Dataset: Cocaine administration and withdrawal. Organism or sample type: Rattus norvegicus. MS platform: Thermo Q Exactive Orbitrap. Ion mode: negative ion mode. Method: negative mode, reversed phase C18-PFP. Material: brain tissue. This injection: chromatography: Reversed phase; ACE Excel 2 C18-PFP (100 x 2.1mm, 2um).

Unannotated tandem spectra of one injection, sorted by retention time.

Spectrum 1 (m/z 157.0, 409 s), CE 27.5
Masse 157.0, Int. 100 | Masse 112.9, Int. 10 | Masse 139.0, Int. 7 | Masse 129.0, Int. 4 | Masse 138.0, Int. 3 | Masse 128.0, Int. 1 | Masse 101.0, Int. 1 | Masse 114.9, Int. 1

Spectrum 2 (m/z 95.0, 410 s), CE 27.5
Masse 95.0, Int. 100 | Masse 94.0, Int. 6

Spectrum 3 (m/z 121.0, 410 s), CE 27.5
Masse 120.9, Int. 100 | Masse 77.0, Int. 4

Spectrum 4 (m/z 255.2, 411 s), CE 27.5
Masse 236.9, Int. 100 | Masse 255.0, Int. 56 | Masse 236.3, Int. 34 | Masse 238.1, Int. 13 | Masse 246.0, Int. 7 | Masse 242.9, Int. 6 | Masse 210.9, Int. 5 | Masse 171.0, Int. 4 |
Masse 195.1, Int. 3

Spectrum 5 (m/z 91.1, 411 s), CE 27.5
Masse 91.0, Int. 100 | Masse 71.0, Int. 8 | Masse 59.0, Int. 6 | Masse 88.9, Int. 3

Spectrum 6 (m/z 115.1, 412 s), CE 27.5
Masse 115.0, Int. 100 | Masse 71.0, Int. 2 | Masse 97.0, Int. 1

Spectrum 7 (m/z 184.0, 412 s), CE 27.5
Masse 165.1, Int. 100 | Masse 139.0, Int. 72 | Masse 89.0, Int. 33 | Masse 109.0, Int. 23 | Masse 125.0, Int. 21 | Masse 166.1, Int. 18 | Masse 69.0, Int. 18 | Masse 100.9, Int. 15 |
Masse 166.9, Int. 14 | Masse 141.0, Int. 12 | Masse 139.9, Int. 12 | Masse 92.9, Int. 10 | Masse 121.0, Int. 10 | Masse 154.9, Int. 9

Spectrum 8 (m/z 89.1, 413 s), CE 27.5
Masse 88.9, Int. 100 | Masse 71.0, Int. 1

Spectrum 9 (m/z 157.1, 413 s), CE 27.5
Masse 157.0, Int. 100 | Masse 113.0, Int. 5 | Masse 139.1, Int. 5 | Masse 112.2, Int. 2 | Masse 100.9, Int. 2 | Masse 125.1, Int. 1 | Masse 140.5, Int. 1 | Masse 99.0, Int. 1 |
Masse 83.1, Int. 1 | Masse 128.0, Int. 1

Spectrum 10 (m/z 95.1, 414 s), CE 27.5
Masse 94.9, Int. 100 | Masse 94.0, Int. 12

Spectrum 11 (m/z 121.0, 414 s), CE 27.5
Masse 121.0, Int. 100 | Masse 77.0, Int. 3

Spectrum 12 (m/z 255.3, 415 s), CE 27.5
Masse 236.9, Int. 100 | Masse 255.0, Int. 20 | Masse 211.1, Int. 17 | Masse 247.1, Int. 15 | Masse 245.9, Int. 13 | Masse 236.0, Int. 12 | Masse 237.9, Int. 8 | Masse 225.0, Int. 4 |
Masse 210.0, Int. 3

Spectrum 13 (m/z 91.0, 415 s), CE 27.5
Masse 90.9, Int. 100 | Masse 71.0, Int. 6 | Masse 59.0, Int. 5 | Masse 88.9, Int. 5

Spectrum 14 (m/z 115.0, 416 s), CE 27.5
Masse 115.0, Int. 100 | Masse 70.9, Int. 1 | Masse 97.0, Int. 1

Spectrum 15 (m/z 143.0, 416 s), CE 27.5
Masse 143.0, Int. 100 | Masse 125.0, Int. 7 | Masse 99.0, Int. 4 | Masse 97.0, Int. 1 | Masse 96.1, Int. 1

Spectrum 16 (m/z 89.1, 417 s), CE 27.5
Masse 89.0, Int. 100 | Masse 71.0, Int. 1

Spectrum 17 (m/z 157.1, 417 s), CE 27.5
Masse 157.1, Int. 100 | Masse 113.0, Int. 6 | Masse 139.1, Int. 5 | Masse 111.0, Int. 2 | Masse 125.7, Int. 2 | Masse 138.1, Int. 1 | Masse 95.0, Int. 1 | Masse 114.0, Int. 1 |
Masse 112.1, Int. 1 | Masse 121.0, Int. 1

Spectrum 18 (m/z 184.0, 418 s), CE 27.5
Masse 165.0, Int. 100 | Masse 139.0, Int. 83 | Masse 141.2, Int. 46 | Masse 109.0, Int. 38 | Masse 89.0, Int. 24 | Masse 165.9, Int. 24 | Masse 101.0, Int. 18 | Masse 125.0, Int. 17 |
Masse 140.3, Int. 13 | Masse 155.1, Int. 12 | Masse 96.9, Int. 11 | Masse 93.1, Int. 9 | Masse 121.0, Int. 9 | Masse 151.0, Int. 8

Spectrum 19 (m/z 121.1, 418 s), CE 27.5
Masse 121.0, Int. 100 | Masse 77.0, Int. 4

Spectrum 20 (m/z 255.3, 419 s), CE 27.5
Masse 237.0, Int. 100 | Masse 255.1, Int. 22 | Masse 245.7, Int. 19 | Masse 194.8, Int. 10 | Masse 246.7, Int. 9 | Masse 235.9, Int. 7 | Masse 211.2, Int. 6 | Masse 232.3, Int. 5 |
Masse 193.1, Int. 4

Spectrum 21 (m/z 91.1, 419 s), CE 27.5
Masse 91.0, Int. 100 | Masse 70.9, Int. 9 | Masse 88.9, Int. 6 | Masse 58.9, Int. 4

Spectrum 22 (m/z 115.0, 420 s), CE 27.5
Masse 114.9, Int. 100 | Masse 96.9, Int. 1 | Masse 71.0, Int. 1

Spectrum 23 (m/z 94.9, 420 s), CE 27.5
Masse 94.9, Int. 100 | Masse 94.1, Int. 12

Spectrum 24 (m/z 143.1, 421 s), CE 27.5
Masse 143.1, Int. 100 | Masse 125.0, Int. 7 | Masse 99.0, Int. 6 | Masse 98.0, Int. 3 | Masse 86.9, Int. 2 | Masse 99.9, Int. 2 | Masse 113.0, Int. 1 | Masse 114.0, Int. 1 |
Masse 70.9, Int. 1 | Masse 102.0, Int. 1 | Masse 111.1, Int. 1

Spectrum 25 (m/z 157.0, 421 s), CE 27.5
Masse 157.1, Int. 100 | Masse 113.0, Int. 8 | Masse 138.9, Int. 7 | Masse 128.9, Int. 3 | Masse 128.1, Int. 2 | Masse 72.8, Int. 1 | Masse 95.1, Int. 1 | Masse 111.0, Int. 1 |
Masse 100.9, Int. 1

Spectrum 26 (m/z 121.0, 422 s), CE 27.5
Masse 121.0, Int. 100 | Masse 77.0, Int. 4 | Masse 93.1, Int. 2

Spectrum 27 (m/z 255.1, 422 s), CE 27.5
Masse 236.9, Int. 100 | Masse 255.1, Int. 46 | Masse 235.9, Int. 35 | Masse 246.2, Int. 21 | Masse 211.2, Int. 20 | Masse 239.1, Int. 19 | Masse 246.8, Int. 16 | Masse 238.2, Int. 13 |
Masse 197.0, Int. 6 | Masse 136.9, Int. 6 | Masse 232.6, Int. 6 | Masse 193.2, Int. 4 | Masse 180.2, Int. 4

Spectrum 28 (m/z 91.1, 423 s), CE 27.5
Masse 90.9, Int. 100 | Masse 59.0, Int. 5 | Masse 70.9, Int. 5 | Masse 89.0, Int. 5

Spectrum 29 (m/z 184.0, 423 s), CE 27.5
Masse 165.0, Int. 100 | Masse 139.1, Int. 94 | Masse 108.9, Int. 45 | Masse 88.9, Int. 30 | Masse 141.0, Int. 20 | Masse 124.8, Int. 16 | Masse 121.1, Int. 16 | Masse 183.8, Int. 15 |
Masse 140.1, Int. 13 | Masse 155.0, Int. 11 | Masse 166.0, Int. 11 | Masse 101.1, Int. 10 | Masse 168.0, Int. 8 | Masse 153.1, Int. 8

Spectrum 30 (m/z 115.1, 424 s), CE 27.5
Masse 115.0, Int. 100 | Masse 59.1, Int. 1 | Masse 71.0, Int. 1 | Masse 97.1, Int. 1

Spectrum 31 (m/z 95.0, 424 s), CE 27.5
Masse 94.8, Int. 100 | Masse 77.1, Int. 1

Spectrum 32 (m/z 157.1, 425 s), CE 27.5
Masse 157.1, Int. 100 | Masse 139.0, Int. 7 | Masse 112.9, Int. 6 | Masse 128.2, Int. 1 | Masse 129.0, Int. 1 | Masse 95.0, Int. 1 | Masse 111.0, Int. 1 | Masse 99.1, Int. 1 |
Masse 116.0, Int. 1 | Masse 124.8, Int. 1 | Masse 113.9, Int. 1

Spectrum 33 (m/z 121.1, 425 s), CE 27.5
Masse 120.9, Int. 100 | Masse 76.9, Int. 4

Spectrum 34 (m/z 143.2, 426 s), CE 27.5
Masse 143.0, Int. 100 | Masse 125.0, Int. 6 | Masse 98.9, Int. 6 | Masse 113.0, Int. 3

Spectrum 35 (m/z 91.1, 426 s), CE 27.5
Masse 90.9, Int. 100 | Masse 70.9, Int. 7 | Masse 59.0, Int. 5 | Masse 89.0, Int. 3

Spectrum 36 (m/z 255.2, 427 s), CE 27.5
Masse 236.7, Int. 100 | Masse 255.0, Int. 47 | Masse 211.0, Int. 15 | Masse 237.8, Int. 13 | Masse 245.9, Int. 9 | Masse 247.0, Int. 6 | Masse 207.9, Int. 5 | Masse 183.3, Int. 3

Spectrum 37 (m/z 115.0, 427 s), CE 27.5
Masse 115.0, Int. 100 | Masse 71.0, Int. 1

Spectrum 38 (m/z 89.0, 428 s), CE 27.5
Masse 89.0, Int. 100 | Masse 59.0, Int. 1

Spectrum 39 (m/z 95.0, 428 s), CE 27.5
Masse 94.9, Int. 100 | Masse 93.9, Int. 7

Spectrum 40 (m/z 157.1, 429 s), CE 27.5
Masse 157.1, Int. 100 | Masse 113.1, Int. 12 | Masse 139.1, Int. 4 | Masse 129.9, Int. 3 | Masse 95.0, Int. 2 | Masse 58.9, Int. 2 | Masse 112.3, Int. 1 | Masse 138.0, Int. 1 |
Masse 129.0, Int. 1 | Masse 99.0, Int. 1

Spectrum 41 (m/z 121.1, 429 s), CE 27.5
Masse 120.9, Int. 100 | Masse 77.0, Int. 4 | Masse 78.0, Int. 2

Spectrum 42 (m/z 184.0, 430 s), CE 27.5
Masse 164.9, Int. 100 | Masse 139.0, Int. 97 | Masse 89.1, Int. 25 | Masse 109.1, Int. 24 | Masse 141.1, Int. 21 | Masse 155.0, Int. 20 | Masse 140.1, Int. 20 | Masse 100.8, Int. 19 |
Masse 184.2, Int. 14 | Masse 92.9, Int. 12 | Masse 96.9, Int. 8 | Masse 111.1, Int. 8 | Masse 85.1, Int. 8 | Masse 125.1, Int. 7

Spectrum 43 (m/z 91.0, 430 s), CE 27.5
Masse 90.9, Int. 100 | Masse 71.0, Int. 9 | Masse 59.0, Int. 5 | Masse 88.9, Int. 3

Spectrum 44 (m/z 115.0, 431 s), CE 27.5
Masse 115.0, Int. 100 | Masse 70.9, Int. 3 | Masse 96.8, Int. 1

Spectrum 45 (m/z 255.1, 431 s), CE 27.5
Masse 236.8, Int. 100 | Masse 255.3, Int. 30 | Masse 236.1, Int. 21 | Masse 211.1, Int. 14 | Masse 246.9, Int. 13 | Masse 237.9, Int. 9 | Masse 246.1, Int. 7 | Masse 226.4, Int. 6 |
Masse 193.3, Int. 5 | Masse 210.1, Int. 4 | Masse 167.2, Int. 3 | Masse 199.3, Int. 3

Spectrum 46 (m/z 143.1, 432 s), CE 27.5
Masse 143.0, Int. 100 | Masse 98.9, Int. 5 | Masse 124.9, Int. 4 | Masse 97.2, Int. 1 | Masse 114.0, Int. 1 | Masse 95.8, Int. 1 | Masse 71.2, Int. 1 | Masse 112.1, Int. 1 |
Masse 110.9, Int. 1 | Masse 114.9, Int. 1 | Masse 85.1, Int. 1

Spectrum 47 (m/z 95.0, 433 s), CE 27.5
Masse 94.9, Int. 100 | Masse 94.3, Int. 11

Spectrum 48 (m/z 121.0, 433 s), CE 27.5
Masse 121.0, Int. 100 | Masse 77.0, Int. 3

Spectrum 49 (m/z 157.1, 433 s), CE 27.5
Masse 157.1, Int. 100 | Masse 113.0, Int. 9 | Masse 138.9, Int. 5 | Masse 100.7, Int. 2 | Masse 137.9, Int. 1 | Masse 111.1, Int. 1 | Masse 85.0, Int. 1 | Masse 94.9, Int. 1 |
Masse 112.1, Int. 1 | Masse 70.9, Int. 1 | Masse 126.9, Int. 1

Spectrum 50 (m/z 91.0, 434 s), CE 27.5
Masse 90.9, Int. 100 | Masse 70.9, Int. 9 | Masse 58.9, Int. 5 | Masse 88.9, Int. 2

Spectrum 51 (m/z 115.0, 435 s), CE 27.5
Masse 115.0, Int. 100 | Masse 96.9, Int. 2 | Masse 70.9, Int. 1

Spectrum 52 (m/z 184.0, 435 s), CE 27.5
Masse 165.0, Int. 100 | Masse 139.1, Int. 92 | Masse 166.0, Int. 21 | Masse 126.0, Int. 19 | Masse 88.9, Int. 18 | Masse 155.1, Int. 14 | Masse 151.9, Int. 13 | Masse 125.0, Int. 13 |
Masse 109.0, Int. 13 | Masse 122.8, Int. 10 | Masse 97.0, Int. 9 | Masse 57.1, Int. 9 | Masse 153.1, Int. 9 | Masse 93.1, Int. 8

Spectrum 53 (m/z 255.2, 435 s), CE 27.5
Masse 237.0, Int. 100 | Masse 255.2, Int. 44 | Masse 235.9, Int. 39 | Masse 245.4, Int. 18 | Masse 246.4, Int. 17 | Masse 238.0, Int. 16 | Masse 211.0, Int. 11 | Masse 244.8, Int. 9 |
Masse 210.3, Int. 8 | Masse 239.0, Int. 6 | Masse 177.3, Int. 6 | Masse 219.1, Int. 5 | Masse 196.1, Int. 5

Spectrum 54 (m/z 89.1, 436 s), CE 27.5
Masse 88.9, Int. 100 | Masse 71.1, Int. 1

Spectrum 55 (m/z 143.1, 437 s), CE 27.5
Masse 143.0, Int. 100 | Masse 99.1, Int. 9 | Masse 124.6, Int. 3 | Masse 111.1, Int. 3 | Masse 97.9, Int. 2 | Masse 112.3, Int. 2 | Masse 125.3, Int. 1 | Masse 85.0, Int. 1 |
Masse 126.1, Int. 1 | Masse 86.9, Int. 1 | Masse 83.1, Int. 1 | Masse 71.0, Int. 1 | Masse 101.0, Int. 1

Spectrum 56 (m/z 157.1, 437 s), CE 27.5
Masse 157.1, Int. 100 | Masse 113.1, Int. 9 | Masse 139.0, Int. 7 | Masse 129.1, Int. 3 | Masse 114.0, Int. 2 | Masse 94.8, Int. 2

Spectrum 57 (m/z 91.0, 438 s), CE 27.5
Masse 90.9, Int. 100 | Masse 70.9, Int. 7 | Masse 59.1, Int. 4 | Masse 88.9, Int. 4

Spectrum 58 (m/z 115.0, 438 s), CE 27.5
Masse 114.9, Int. 100 | Masse 70.9, Int. 1

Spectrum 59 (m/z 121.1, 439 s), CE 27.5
Masse 120.9, Int. 100 | Masse 77.0, Int. 3 | Masse 101.0, Int. 1

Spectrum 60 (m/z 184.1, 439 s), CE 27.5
Masse 165.0, Int. 100 | Masse 138.9, Int. 80 | Masse 125.0, Int. 40 | Masse 89.0, Int. 25 | Masse 101.1, Int. 20 | Masse 97.0, Int. 17 | Masse 139.8, Int. 15 | Masse 137.2, Int. 14 |
Masse 167.3, Int. 13 | Masse 155.0, Int. 11 | Masse 56.9, Int. 10 | Masse 113.0, Int. 10 | Masse 166.1, Int. 8 | Masse 141.2, Int. 8

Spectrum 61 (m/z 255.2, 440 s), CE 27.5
Masse 236.7, Int. 100 | Masse 255.0, Int. 18 | Masse 246.9, Int. 12 | Masse 237.7, Int. 11 | Masse 192.0, Int. 9 | Masse 245.8, Int. 8 | Masse 158.1, Int. 6 | Masse 211.1, Int. 4

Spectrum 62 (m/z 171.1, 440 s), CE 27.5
Masse 171.2, Int. 100 | Masse 127.1, Int. 35 | Masse 153.2, Int. 23 | Masse 126.1, Int. 14 | Masse 128.1, Int. 12 | Masse 154.2, Int. 10 | Masse 152.1, Int. 8 | Masse 140.7, Int. 4 |
Masse 97.0, Int. 4 | Masse 109.1, Int. 4 | Masse 84.8, Int. 3 | Masse 56.9, Int. 3 | Masse 111.1, Int. 2 | Masse 59.1, Int. 2

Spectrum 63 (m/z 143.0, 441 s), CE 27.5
Masse 143.0, Int. 100 | Masse 98.9, Int. 2 | Masse 125.1, Int. 2 | Masse 124.3, Int. 1 | Masse 80.9, Int. 1 | Masse 111.0, Int. 1 | Masse 97.3, Int. 1 | Masse 113.9, Int. 1

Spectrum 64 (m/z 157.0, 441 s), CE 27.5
Masse 157.1, Int. 100 | Masse 113.0, Int. 11 | Masse 139.1, Int. 6 | Masse 111.1, Int. 2 | Masse 87.2, Int. 1 | Masse 95.1, Int. 1 | Masse 129.8, Int. 1 | Masse 114.9, Int. 1 |
Masse 97.1, Int. 1 | Masse 85.0, Int. 1 | Masse 138.0, Int. 1

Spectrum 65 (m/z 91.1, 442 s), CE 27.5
Masse 91.0, Int. 100 | Masse 71.0, Int. 7 | Masse 58.9, Int. 4 | Masse 88.9, Int. 2

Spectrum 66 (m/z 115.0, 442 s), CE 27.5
Masse 115.0, Int. 100 | Masse 71.0, Int. 2 | Masse 97.0, Int. 1 | Masse 59.1, Int. 1

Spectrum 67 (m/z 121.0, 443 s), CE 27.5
Masse 121.0, Int. 100 | Masse 77.1, Int. 4

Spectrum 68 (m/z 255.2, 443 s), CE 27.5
Masse 236.9, Int. 100 | Masse 255.1, Int. 46 | Masse 235.9, Int. 30 | Masse 137.0, Int. 14 | Masse 199.1, Int. 13 | Masse 210.9, Int. 12 | Masse 234.9, Int. 8 | Masse 232.0, Int. 8 |
Masse 238.0, Int. 6 | Masse 245.8, Int. 6 | Masse 246.6, Int. 5 | Masse 234.1, Int. 4

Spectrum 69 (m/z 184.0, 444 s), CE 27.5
Masse 139.0, Int. 100 | Masse 165.1, Int. 94 | Masse 109.0, Int. 28 | Masse 88.9, Int. 23 | Masse 101.0, Int. 22 | Masse 166.9, Int. 19 | Masse 165.9, Int. 15 | Masse 125.1, Int. 13 |
Masse 140.1, Int. 7 | Masse 93.0, Int. 7 | Masse 153.0, Int. 6 | Masse 137.1, Int. 5 | Masse 154.8, Int. 5 | Masse 150.3, Int. 5

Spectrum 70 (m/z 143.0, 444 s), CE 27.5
Masse 142.9, Int. 100 | Masse 98.7, Int. 5 | Masse 125.0, Int. 4 | Masse 99.7, Int. 2 | Masse 114.2, Int. 2 | Masse 100.8, Int. 1 | Masse 124.0, Int. 1 | Masse 85.0, Int. 1 |
Masse 113.1, Int. 1 | Masse 114.9, Int. 1 | Masse 95.0, Int. 1 | Masse 81.1, Int. 1

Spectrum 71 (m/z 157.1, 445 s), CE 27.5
Masse 157.1, Int. 100 | Masse 113.0, Int. 5 | Masse 138.9, Int. 5 | Masse 138.0, Int. 3 | Masse 70.8, Int. 1 | Masse 95.0, Int. 1 | Masse 110.9, Int. 1 | Masse 120.1, Int. 1 |
Masse 101.0, Int. 1 | Masse 87.1, Int. 1 | Masse 72.9, Int. 1 | Masse 148.8, Int. 1 | Masse 112.0, Int. 1 | Masse 128.0, Int. 1

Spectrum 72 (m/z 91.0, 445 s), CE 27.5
Masse 91.0, Int. 100 | Masse 70.9, Int. 7 | Masse 59.0, Int. 4 | Masse 88.9, Int. 4

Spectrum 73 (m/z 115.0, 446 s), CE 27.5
Masse 115.0, Int. 100 | Masse 71.0, Int. 2 | Masse 97.0, Int. 1

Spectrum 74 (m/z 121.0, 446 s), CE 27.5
Masse 121.0, Int. 100 | Masse 76.9, Int. 3 | Masse 101.0, Int. 1

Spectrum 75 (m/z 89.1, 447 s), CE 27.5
Masse 89.0, Int. 100 | Masse 88.1, Int. 14

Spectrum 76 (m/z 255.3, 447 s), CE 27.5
Masse 236.7, Int. 100 | Masse 255.1, Int. 26 | Masse 237.3, Int. 21 | Masse 238.1, Int. 10 | Masse 226.9, Int. 7 | Masse 212.1, Int. 4 | Masse 211.1, Int. 4 | Masse 242.0, Int. 3

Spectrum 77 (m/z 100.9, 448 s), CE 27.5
Masse 101.0, Int. 100 | Masse 56.9, Int. 1 | Masse 73.0, Int. 1

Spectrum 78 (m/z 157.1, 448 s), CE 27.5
Masse 157.1, Int. 100 | Masse 113.0, Int. 6 | Masse 138.9, Int. 4 | Masse 78.8, Int. 1 | Masse 128.1, Int. 1 | Masse 70.8, Int. 1 | Masse 101.0, Int. 1 | Masse 128.9, Int. 1 |
Masse 126.9, Int. 1 | Masse 114.0, Int. 1 | Masse 59.1, Int. 1 | Masse 57.1, Int. 1

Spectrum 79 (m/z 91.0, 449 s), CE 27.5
Masse 90.9, Int. 100 | Masse 59.0, Int. 7 | Masse 71.0, Int. 6 | Masse 89.0, Int. 3

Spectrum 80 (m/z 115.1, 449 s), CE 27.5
Masse 115.0, Int. 100 | Masse 70.9, Int. 1 | Masse 96.9, Int. 1 | Masse 58.9, Int. 1

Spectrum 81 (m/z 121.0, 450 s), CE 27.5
Masse 120.9, Int. 100 | Masse 77.0, Int. 4 | Masse 93.0, Int. 1

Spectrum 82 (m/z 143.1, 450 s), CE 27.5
Masse 143.0, Int. 100 | Masse 124.9, Int. 4 | Masse 99.1, Int. 3 | Masse 126.1, Int. 2 | Masse 98.2, Int. 1 | Masse 114.1, Int. 1 | Masse 97.1, Int. 1 | Masse 112.9, Int. 1
